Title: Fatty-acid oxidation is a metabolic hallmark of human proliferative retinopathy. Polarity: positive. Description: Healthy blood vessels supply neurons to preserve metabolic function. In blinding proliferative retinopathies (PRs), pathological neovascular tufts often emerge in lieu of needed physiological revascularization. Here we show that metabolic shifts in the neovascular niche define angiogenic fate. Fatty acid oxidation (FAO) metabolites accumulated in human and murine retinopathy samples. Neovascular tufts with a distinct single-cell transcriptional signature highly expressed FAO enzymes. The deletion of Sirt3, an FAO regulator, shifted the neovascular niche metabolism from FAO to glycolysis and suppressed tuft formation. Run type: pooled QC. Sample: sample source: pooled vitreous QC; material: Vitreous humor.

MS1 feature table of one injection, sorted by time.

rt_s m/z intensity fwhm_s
437 74.097 1.6e5 5
437 183.074 1.4e5 3
437 753.589 1.3e5 7
437 156.100 1.3e5 3
437 751.572 1.1e5 6
437 242.926 1.1e5 4
437 314.181 3.2e5 3
437 297.155 3.0e5 3
437 126.066 1.7e5 3
437 258.109 1.0e5 3
437 462.147 8.8e4 42
438 294.939 6.6e5 2
438 319.136 4.5e5 2
438 793.544 4.3e5 3
438 341.118 3.7e5 2
438 703.575 2.8e5 3
438 192.159 9.9e5 3
438 130.109 7.6e5 2
438 725.557 5.2e5 4
438 261.131 1.3e5 4
439 214.141 9.3e5 4
439 216.923 1.9e5 7
439 237.075 1.4e5 5
440 158.967 6.2e5 3
440 430.898 3.6e5 3
440 737.358 2.4e5 4
440 305.157 1.8e5 4
440 225.300 1.5e5 2
440 229.959 1.3e5 4
440 220.167 1.2e5 3
440 80.948 1.1e5 4
440 737.860 9.5e4 4
441 91.980 9.8e5 3
441 78.094 2.9e5 3
441 199.991 2.8e5 3
441 668.869 2.4e5 5
441 159.192 1.8e5 5
441 226.561 1.0e5 5
441 185.115 7.8e5 6
441 226.565 2.6e5 5
441 193.131 2.1e5 6
441 107.727 1.6e5 5
442 236.071 1.3e6 6
442 736.857 9.8e5 5
442 157.084 5.5e5 8
442 70.540 4.4e5 5
442 771.352 4.0e5 4
442 227.341 3.8e5 6
442 239.089 3.2e5 7
442 85.648 2.7e5 5
442 93.203 1.8e5 3
442 413.266 1.5e5 7
442 158.737 1.4e5 5
442 70.540 1.0e5 5
442 132.003 1.0e6 6
442 129.052 2.1e5 11
442 180.007 1.6e5 4
442 301.141 1.4e5 11
442 90.730 1.4e5 5
442 100.757 9.1e4 4
443 170.027 2.0e5 64
443 245.222 1.2e5 4
443 226.958 1.4e6 4
443 226.961 4.6e5 6
443 250.051 1.6e5 3
443 158.956 1.1e5 6
444 430.930 2.4e5 6
444 225.300 1.1e5 2
444 363.163 5.7e5 3
444 385.145 5.2e5 3
444 305.157 1.6e5 5
445 358.207 4.3e5 3
445 310.202 3.5e5 3
445 341.181 1.5e5 3
445 188.071 1.1e6 4
445 337.113 1.0e6 4
445 407.189 7.1e5 3
445 429.171 6.4e5 3
445 210.053 4.7e5 4
445 288.217 2.9e5 4
445 304.894 1.7e5 8
445 385.207 1.2e5 3
445 473.089 1.2e5 4
446 402.234 9.5e5 3
446 248.148 6.4e5 4
446 270.123 9.1e4 3
446 284.134 8.7e4 2
446 102.128 1.0e6 2
446 285.100 3.2e5 4
446 217.105 1.2e5 7
446 289.089 8.8e4 3
447 446.260 1.1e6 3
447 451.215 5.1e5 3
447 162.050 3.7e5 2
447 173.079 1.6e5 7
447 473.197 1.5e5 3
447 286.090 9.9e4 3
447 118.086 9.3e5 2
447 70.065 1.5e5 4
447 172.094 1.1e5 5
448 83.060 6.1e5 8
448 166.117 1.6e5 16
448 192.160 1.1e5 5
448 328.160 5.8e5 4
448 333.116 3.5e5 4
448 445.067 3.1e5 3
448 377.080 2.4e5 3
448 311.134 1.4e5 3
448 557.081 1.0e5 3
448 148.087 9.8e4 17
448 123.092 9.6e4 13
448 214.084 9.3e4 9
448 355.098 9.0e4 4
449 126.136 1.5e6 2
449 80.131 1.1e6 2
449 114.091 7.5e5 8
449 489.093 6.7e5 3
449 421.106 5.8e5 3
449 495.242 2.8e5 3
449 377.142 1.0e6 3
449 490.286 8.0e5 3
449 399.124 4.0e5 3
449 366.013 2.0e5 5
449 355.160 1.8e5 4
449 533.120 1.7e5 4
450 501.988 4.8e5 5
450 230.038 4.6e5 5
450 434.000 3.6e5 6
450 437.086 2.8e5 4
450 465.132 2.5e5 4
450 569.975 2.1e5 5
450 637.963 1.2e5 5
450 705.950 1.1e5 5
450 400.218 1.0e5 3
450 773.937 9.9e4 5
450 421.168 1.1e6 3
450 301.111 9.0e5 4
450 440.172 4.2e5 3
450 443.150 3.3e5 3
450 505.074 2.6e5 4
450 508.160 1.9e5 4
450 576.147 1.9e5 3
450 644.135 1.7e5 3
450 399.186 1.6e5 3
450 641.048 1.1e5 3
450 444.244 8.8e4 4
451 286.201 9.9e5 4
451 309.161 6.3e5 4
451 448.222 4.5e5 3
451 127.140 4.2e5 4
451 573.061 2.8e5 4
451 513.124 1.9e5 4
451 516.210 1.8e5 3
451 652.185 1.7e5 3
451 125.130 1.7e5 5
451 174.124 1.5e5 6
451 169.094 1.2e5 5
451 723.258 1.0e5 3
452 581.111 2.0e5 4
452 445.136 2.0e5 5
452 456.273 1.7e5 3
452 584.197 1.7e5 4
452 238.088 1.7e5 6
452 79.125 1.7e5 4
452 88.112 1.3e5 6
452 317.212 1.1e5 4
452 178.024 1.0e5 6
452 524.260 9.6e4 3
452 385.199 3.9e5 4
452 141.066 1.7e5 3
452 151.084 1.1e5 5
453 465.195 5.5e5 4
453 534.312 5.1e5 3
453 510.038 1.7e5 5
453 228.196 1.6e5 14
453 442.050 1.4e5 6
453 239.149 1.3e5 15
453 487.177 1.3e5 4
453 141.959 4.2e5 14
453 509.158 1.2e5 4
453 160.023 1.1e5 41
453 340.260 8.8e4 5
454 148.097 4.8e5 5
454 102.128 1.5e6 9
454 182.985 6.7e5 13
454 192.061 2.0e5 4
454 130.086 1.5e5 5
455 130.159 3.3e5 43
455 509.221 2.8e5 4
455 176.067 9.2e4 4
456 504.265 1.0e6 4
456 83.060 5.6e5 37
456 250.178 3.7e5 8
456 226.069 2.7e5 3
456 132.102 5.5e5 26
457 114.091 7.2e5 7
457 202.069 3.9e5 3
457 300.107 2.5e5 3
457 578.339 1.7e5 4
457 322.887 1.6e5 4
